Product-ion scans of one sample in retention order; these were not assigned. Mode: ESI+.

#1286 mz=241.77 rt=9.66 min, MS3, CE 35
223.987:100

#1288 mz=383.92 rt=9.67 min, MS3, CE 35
338.061:100 355.787:29

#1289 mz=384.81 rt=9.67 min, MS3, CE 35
338.976:100 356.895:42

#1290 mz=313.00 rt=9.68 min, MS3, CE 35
198.969:100 216.887:10

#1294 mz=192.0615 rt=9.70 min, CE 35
151.031:100 164.090:31 155.989:11 168.139:6 173.894:5

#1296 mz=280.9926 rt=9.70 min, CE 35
260.057:100 265.145:30 277.733:22 252.819:21 254.871:9 235.241:9 263.152:9 236.786:7 270.985:5 225.044:4

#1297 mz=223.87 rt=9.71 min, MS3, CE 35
182.922:100 200.870:27

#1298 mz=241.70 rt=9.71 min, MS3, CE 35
224.021:100

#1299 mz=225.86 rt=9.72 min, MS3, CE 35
184.905:100 202.916:23

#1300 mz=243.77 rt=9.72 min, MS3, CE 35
225.828:100

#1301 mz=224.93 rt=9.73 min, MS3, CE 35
183.896:100 201.866:21 183.186:13

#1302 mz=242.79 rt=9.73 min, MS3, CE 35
224.910:100 226.135:5

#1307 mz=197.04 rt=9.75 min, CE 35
152.873:100 168.894:80 153.923:43 150.995:35 156.139:34 173.999:19 107.876:19 179.097:15 85.022:8 139.964:7

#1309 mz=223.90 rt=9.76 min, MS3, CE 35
182.933:100 200.778:24

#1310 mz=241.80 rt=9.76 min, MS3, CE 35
223.929:100

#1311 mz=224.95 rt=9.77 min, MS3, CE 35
183.907:100 201.844:24 182.907:10

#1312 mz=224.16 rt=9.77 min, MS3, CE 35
182.907:100 200.878:24

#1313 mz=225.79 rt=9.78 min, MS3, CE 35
184.980:100 202.752:25

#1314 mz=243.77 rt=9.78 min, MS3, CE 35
225.883:100

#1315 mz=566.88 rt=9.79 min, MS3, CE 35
453.058:100 470.719:45 469.967:19 451.178:12 471.586:12 454.184:8 469.008:7 539.076:5

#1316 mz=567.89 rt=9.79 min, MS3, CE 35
454.048:100 452.951:96 452.029:41 471.603:25 470.535:24 450.973:14 469.665:13 538.894:6 539.942:5

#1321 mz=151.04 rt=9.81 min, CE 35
109.841:100 127.858:7 130.414:4

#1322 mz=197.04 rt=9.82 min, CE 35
155.921:100 152.993:98 151.046:79 154.885:63 169.969:30 185.033:29 168.919:15 166.995:10 134.023:8 85.952:7

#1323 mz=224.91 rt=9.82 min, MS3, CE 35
183.912:100 201.890:26 183.014:12

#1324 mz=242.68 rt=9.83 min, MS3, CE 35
224.888:100 210.378:64 223.999:26

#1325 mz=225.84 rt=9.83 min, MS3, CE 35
184.867:100 202.892:20

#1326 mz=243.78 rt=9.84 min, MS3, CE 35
225.943:100 204.920:14

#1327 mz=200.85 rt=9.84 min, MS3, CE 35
156.841:100 182.871:83 84.866:37

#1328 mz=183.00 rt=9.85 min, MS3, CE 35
138.973:100 162.018:38

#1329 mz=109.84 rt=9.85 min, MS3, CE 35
65.870:100 81.893:43

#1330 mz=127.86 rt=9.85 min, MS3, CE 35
109.874:100

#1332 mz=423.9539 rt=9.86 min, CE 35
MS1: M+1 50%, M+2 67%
382.862:100 309.990:20 309.057:12 400.796:11 311.096:11 400.033:9 327.945:8 415.202:6 414.467:5 393.799:5

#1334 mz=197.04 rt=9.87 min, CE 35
168.949:100 155.899:90 153.116:81 150.932:70 175.090:43 179.104:32 174.104:26 180.063:21 154.068:10 137.874:8

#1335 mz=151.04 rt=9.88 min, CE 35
109.926:100 127.794:8

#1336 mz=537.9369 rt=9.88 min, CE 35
492.032:100 491.178:41 509.924:37 509.289:25 493.029:18 510.871:14 424.936:11 422.978:5 423.990:5 467.049:4

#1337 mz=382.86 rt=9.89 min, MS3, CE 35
337.051:100 354.973:46

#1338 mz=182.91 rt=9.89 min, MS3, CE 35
138.904:100 155.000:14 172.556:5

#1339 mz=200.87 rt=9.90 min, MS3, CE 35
156.813:100 182.914:23 155.002:12 172.925:7 158.851:7

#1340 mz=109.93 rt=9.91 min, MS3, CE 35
65.838:100 81.865:31 68.767:6

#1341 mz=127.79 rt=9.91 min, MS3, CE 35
109.914:100

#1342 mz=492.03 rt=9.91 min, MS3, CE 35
436.086:100 419.146:84 418.011:84 481.895:33 396.028:18 454.209:15 407.996:13 391.345:13 437.054:12

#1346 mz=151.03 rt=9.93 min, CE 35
109.876:100 127.862:8

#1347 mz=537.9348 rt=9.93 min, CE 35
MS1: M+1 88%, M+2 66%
491.960:100 510.029:21 491.045:20 492.991:17 425.061:12 424.070:12 467.124:12 522.531:11 509.337:8 503.798:6

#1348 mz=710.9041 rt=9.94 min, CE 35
670.602:100 630.264:93 607.398:57 596.055:47 665.937:45 671.371:37 336.354:35 426.351:32 696.294:28 688.928:25

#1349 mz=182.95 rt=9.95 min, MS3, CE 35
138.793:100 151.483:12 173.141:9 154.885:4

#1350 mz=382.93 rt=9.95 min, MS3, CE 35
336.964:100 354.903:34

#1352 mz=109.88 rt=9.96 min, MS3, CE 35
65.906:100 81.880:18 68.713:5

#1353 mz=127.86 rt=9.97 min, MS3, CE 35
109.955:100

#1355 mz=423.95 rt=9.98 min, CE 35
382.908:100

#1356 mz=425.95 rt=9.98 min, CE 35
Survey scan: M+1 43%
384.889:100 402.422:15 313.048:8

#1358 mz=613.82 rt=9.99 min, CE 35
566.879:100 567.907:78 584.439:31 585.511:25

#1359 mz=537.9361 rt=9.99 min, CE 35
494.068:100 427.050:67 511.832:62 426.076:47 466.875:38 494.987:36 468.069:25 498.797:25 425.047:22 512.859:19

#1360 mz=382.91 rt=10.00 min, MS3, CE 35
336.913:100 354.792:29 372.554:5

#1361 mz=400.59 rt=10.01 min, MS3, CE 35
104.932:100

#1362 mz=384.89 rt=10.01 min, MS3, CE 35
339.032:100 356.767:32

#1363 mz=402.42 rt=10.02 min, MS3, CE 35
324.766:100

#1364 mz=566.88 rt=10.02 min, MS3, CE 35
453.026:100 451.001:29 470.230:19 540.010:8 173.631:6 181.674:4

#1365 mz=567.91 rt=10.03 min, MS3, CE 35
452.931:100 453.923:93 452.018:65 471.408:53 470.700:23 540.013:9 539.238:9 450.761:6

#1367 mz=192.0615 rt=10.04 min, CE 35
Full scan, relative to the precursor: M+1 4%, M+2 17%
150.998:100 156.031:49 163.888:31 177.025:8 181.197:6 169.171:5 173.997:5

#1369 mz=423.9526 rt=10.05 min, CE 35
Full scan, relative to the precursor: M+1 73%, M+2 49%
383.851:100

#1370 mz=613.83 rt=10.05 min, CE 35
567.956:100 566.881:66 585.271:17 584.093:11 299.967:5 500.271:5 560.459:5 543.512:4

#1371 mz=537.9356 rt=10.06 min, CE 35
494.143:100 493.134:41 425.914:33 498.944:32 511.953:27 529.013:26 467.888:22 427.028:16 503.217:14 458.291:13

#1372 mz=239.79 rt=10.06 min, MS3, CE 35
198.986:100 216.696:20 155.954:14 168.023:9 222.900:7 183.981:6

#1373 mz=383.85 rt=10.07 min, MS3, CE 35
338.019:100 355.758:57 336.946:5

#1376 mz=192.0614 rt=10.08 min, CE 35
150.815:100 163.969:70 156.095:41 173.977:40 135.928:18 180.192:18 171.974:12 134.032:11 119.962:10 145.141:8

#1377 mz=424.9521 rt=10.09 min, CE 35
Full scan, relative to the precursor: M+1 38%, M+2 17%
384.027:100 401.839:13 383.084:9 352.840:5 400.935:5

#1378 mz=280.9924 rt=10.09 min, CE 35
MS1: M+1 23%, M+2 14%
239.871:100 265.103:12 263.084:10 269.153:6 271.742:6 251.932:5 255.971:5 237.190:4 223.029:4

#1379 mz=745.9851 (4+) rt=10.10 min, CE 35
705.548:100 664.958:55 1248.077:23 1166.665:22 624.527:18 1328.568:17 1247.317:15 1902.506:15 1958.169:13 886.231:12

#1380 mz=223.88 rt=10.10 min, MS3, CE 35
182.877:100 200.795:24

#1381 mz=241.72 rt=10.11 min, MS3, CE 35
223.947:100 230.333:12

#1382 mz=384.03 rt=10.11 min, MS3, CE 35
337.985:100 355.978:41

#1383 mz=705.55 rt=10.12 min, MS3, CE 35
665.225:100 624.331:56 426.290:19 583.672:18 660.350:7 684.348:5 667.860:5 620.128:5 628.726:4

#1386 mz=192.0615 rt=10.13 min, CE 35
170.967:100 156.010:77 179.869:42 151.006:36 164.064:23 145.955:13 146.926:11 178.948:11 174.049:10 139.127:9

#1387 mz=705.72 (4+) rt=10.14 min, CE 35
665.084:100 624.561:62 584.092:34 1166.748:26 1972.150:21 1248.207:21 1989.214:19 1085.960:16 543.632:15 903.598:15

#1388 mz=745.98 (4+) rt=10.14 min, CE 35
705.511:100 664.999:51 1987.781:37 1999.782:30 624.512:26 1981.330:25 1247.656:19 1976.838:17 1166.239:14 583.880:13

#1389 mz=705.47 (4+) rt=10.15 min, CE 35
665.020:100 624.523:29 583.979:26 1967.545:20 1085.628:17 1247.739:17 1166.540:17 1961.977:13 1998.147:13 543.541:11

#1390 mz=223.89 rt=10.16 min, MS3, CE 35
182.905:100 200.866:27

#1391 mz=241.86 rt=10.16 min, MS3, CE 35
223.974:100

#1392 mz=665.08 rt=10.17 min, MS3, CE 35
624.363:100 583.790:71 539.132:47 543.648:40 584.510:34 625.063:30 426.902:30 345.372:26 620.205:21 498.049:17

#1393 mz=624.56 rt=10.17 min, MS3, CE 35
584.164:100 543.794:55 543.089:40 539.530:27 462.215:18 503.626:17 507.393:13 502.908:11 498.794:9 587.544:7

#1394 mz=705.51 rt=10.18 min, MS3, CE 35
665.067:100 624.378:76 583.802:70 579.278:49 620.320:29 336.153:24 543.366:24 579.921:19 538.832:18 625.051:13

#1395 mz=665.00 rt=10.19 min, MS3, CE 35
543.510:100 584.110:96 624.427:70 508.444:38 586.314:32 498.428:28 417.102:17 245.216:14 324.929:8 336.209:6

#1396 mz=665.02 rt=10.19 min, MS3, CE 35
624.340:100 583.994:90 543.360:19 624.944:16 503.028:12 538.883:10 620.172:8 426.606:6 264.184:6 462.497:6

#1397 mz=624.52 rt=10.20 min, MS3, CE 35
584.028:100 503.005:28 543.410:26 579.170:7 585.472:5 345.496:5 546.113:4

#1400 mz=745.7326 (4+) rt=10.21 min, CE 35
705.587:100 1917.921:54 665.167:47 1999.356:39 1925.777:32 1964.995:26 1995.387:22 624.688:18 1328.612:17 1166.747:17

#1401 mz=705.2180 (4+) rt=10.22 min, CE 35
665.120:100 624.561:61 584.126:29 1998.933:26 1935.102:24 1086.175:17 1999.955:16 1248.249:16 1167.575:14 1994.440:14

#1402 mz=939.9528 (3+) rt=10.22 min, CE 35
1328.570:100 1952.244:72 1997.339:70 1247.610:52 1980.728:22 1166.396:19 1951.075:17 1993.774:13 1983.741:10 1916.384:9

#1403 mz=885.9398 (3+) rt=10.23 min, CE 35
1247.622:100 1965.000:47 1987.919:37 1166.500:36 1970.176:31 1932.865:25 1970.859:16 1979.730:11 1968.654:11 1085.882:10

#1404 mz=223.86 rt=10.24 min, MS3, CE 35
182.905:100 200.819:25

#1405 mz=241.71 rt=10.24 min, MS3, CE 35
224.096:100

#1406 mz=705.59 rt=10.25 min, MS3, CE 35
665.024:100 624.501:61 584.002:40 543.896:39 689.215:9 579.315:9 426.087:9 680.500:7 264.294:5 670.036:5

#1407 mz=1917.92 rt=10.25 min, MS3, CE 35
1879.989:100 1821.017:66 1912.876:36 1796.149:34 1881.042:30 1891.848:28 1915.613:27 1868.932:25 1910.915:20 1903.390:20

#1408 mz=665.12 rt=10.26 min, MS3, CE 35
624.673:100 583.994:24 417.447:17 543.600:14 539.197:12 579.339:9 620.332:8 502.716:7 426.531:6 580.025:5

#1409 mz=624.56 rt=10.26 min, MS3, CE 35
584.048:100 543.554:73 586.356:11 498.374:10 508.018:10 538.971:9 426.803:7 462.560:5 417.352:5 210.925:4

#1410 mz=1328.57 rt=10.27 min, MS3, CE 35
1004.457:100 914.531:71 923.318:39 1247.477:39 1121.586:33 1076.579:25 752.247:25 761.407:22 842.436:21 491.182:21

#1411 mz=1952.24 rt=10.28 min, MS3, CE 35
1924.157:100 1919.525:65 1908.932:65 1934.608:54 1809.230:48 1895.470:47 1893.662:47 1913.055:42 1904.342:36 1926.780:22

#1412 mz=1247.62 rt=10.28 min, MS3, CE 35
1166.423:100 1157.308:40 995.425:35 1076.356:31 923.390:30 752.330:26 833.421:22 1004.685:21 671.082:20 761.095:19

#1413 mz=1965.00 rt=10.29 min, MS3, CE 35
1937.492:100 1916.449:30 1956.652:16 1801.010:15 1953.892:11 1963.444:11 1928.346:8 1869.978:8 1925.939:5 1954.592:5

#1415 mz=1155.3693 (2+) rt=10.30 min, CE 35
1074.306:100 993.325:86 912.291:75 1952.623:56 750.231:53 1976.179:52 831.322:52 822.355:40 1965.780:39 660.172:32

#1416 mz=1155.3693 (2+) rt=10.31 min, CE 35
1074.528:100 993.375:52 912.521:51 1999.973:50 831.314:41 1958.377:41 741.538:33 750.261:31 822.470:27 903.493:26

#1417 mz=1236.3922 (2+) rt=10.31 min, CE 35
1155.488:100 993.528:67 1074.393:56 831.349:50 912.356:48 1980.410:33 750.438:33 984.356:30 822.275:29 1985.600:27

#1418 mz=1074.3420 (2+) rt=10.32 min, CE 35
1989.159:100 993.353:96 912.461:78 831.402:63 1997.147:63 750.437:62 669.245:48 741.311:38 1969.045:32 588.360:31

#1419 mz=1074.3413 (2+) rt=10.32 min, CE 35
1986.722:100 1994.022:68 912.280:67 993.397:65 750.311:38 669.285:34 1999.905:32 1981.022:27 741.323:27 831.297:26

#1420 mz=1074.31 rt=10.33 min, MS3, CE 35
993.305:100 831.280:48 669.127:46 498.391:46 984.296:42 750.398:41 903.455:39 671.076:39 1044.518:36 660.366:31

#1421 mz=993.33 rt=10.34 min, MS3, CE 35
831.276:100 750.288:83 912.463:75 660.209:37 851.123:32 507.319:26 588.291:25 741.338:25 670.870:24 579.116:23

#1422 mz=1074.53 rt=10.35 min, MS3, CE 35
993.372:100 750.317:72 831.472:49 912.509:44 660.149:28 588.083:26 1012.817:24 995.200:24 822.094:23 336.303:18

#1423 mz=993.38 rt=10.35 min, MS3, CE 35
750.314:100 912.427:96 741.520:72 498.189:48 669.204:42 689.200:30 822.330:20 579.226:17 417.187:17 447.269:17

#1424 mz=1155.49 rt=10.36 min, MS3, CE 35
1074.353:100 993.303:93 588.113:65 750.107:31 912.296:26 660.205:23 984.420:19 741.586:18 579.170:18 498.265:15

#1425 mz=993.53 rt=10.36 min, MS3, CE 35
831.379:100 912.385:52 750.217:44 498.438:35 741.280:30 669.145:25 588.502:14 660.268:12 671.591:12 822.197:12

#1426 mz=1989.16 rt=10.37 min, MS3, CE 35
1972.807:100 1951.162:43 1969.351:40 1943.157:32 1926.573:16 1982.165:15 1987.245:9 1952.447:9 1868.327:8 1898.057:7

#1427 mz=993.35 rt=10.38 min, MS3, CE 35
831.231:100 912.390:57 669.226:49 588.351:45 750.315:29 671.298:29 579.351:23 526.997:17 509.255:15 851.288:12

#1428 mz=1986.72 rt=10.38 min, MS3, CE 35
1844.304:100 1972.276:59 1939.140:19 1828.688:17 1916.279:12 1911.133:12 1903.391:9 1950.190:9 1940.146:9 1980.938:6

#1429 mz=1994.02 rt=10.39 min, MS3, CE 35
1905.021:100 1970.098:66 1989.623:61 1980.220:44 1983.179:42 1764.117:30 1991.789:29 1774.309:28 1963.526:26 1987.162:20

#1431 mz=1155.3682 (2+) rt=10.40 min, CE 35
1074.491:100 993.498:68 831.412:50 912.465:48 822.323:35 750.284:28 903.544:27 669.223:26 660.329:23 741.335:22

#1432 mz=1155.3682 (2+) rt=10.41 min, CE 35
1074.362:100 993.291:57 912.384:43 1979.192:42 831.292:39 1975.539:36 1988.130:34 750.254:33 822.284:31 1065.444:30

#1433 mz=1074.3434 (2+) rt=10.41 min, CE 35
993.435:100 912.366:76 1971.810:69 831.490:53 750.333:51 1983.846:49 669.225:39 1997.031:35 822.431:33 741.330:29

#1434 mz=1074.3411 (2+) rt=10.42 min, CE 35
993.334:100 1940.131:73 912.380:64 1989.051:42 831.321:37 1920.411:35 1974.168:32 1915.935:30 750.351:30 822.236:29

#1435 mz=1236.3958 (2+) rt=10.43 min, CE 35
1967.883:100 1155.549:25 1979.406:25 1074.359:16 1966.557:15 912.264:12 1996.365:11 993.567:11 822.329:11 1146.613:10

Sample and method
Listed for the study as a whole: food metagenome, blank sample
Instrument: LTQ-FT (Thermo Fisher Scientific)
Run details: organism: food metagenome; food: Bread
Data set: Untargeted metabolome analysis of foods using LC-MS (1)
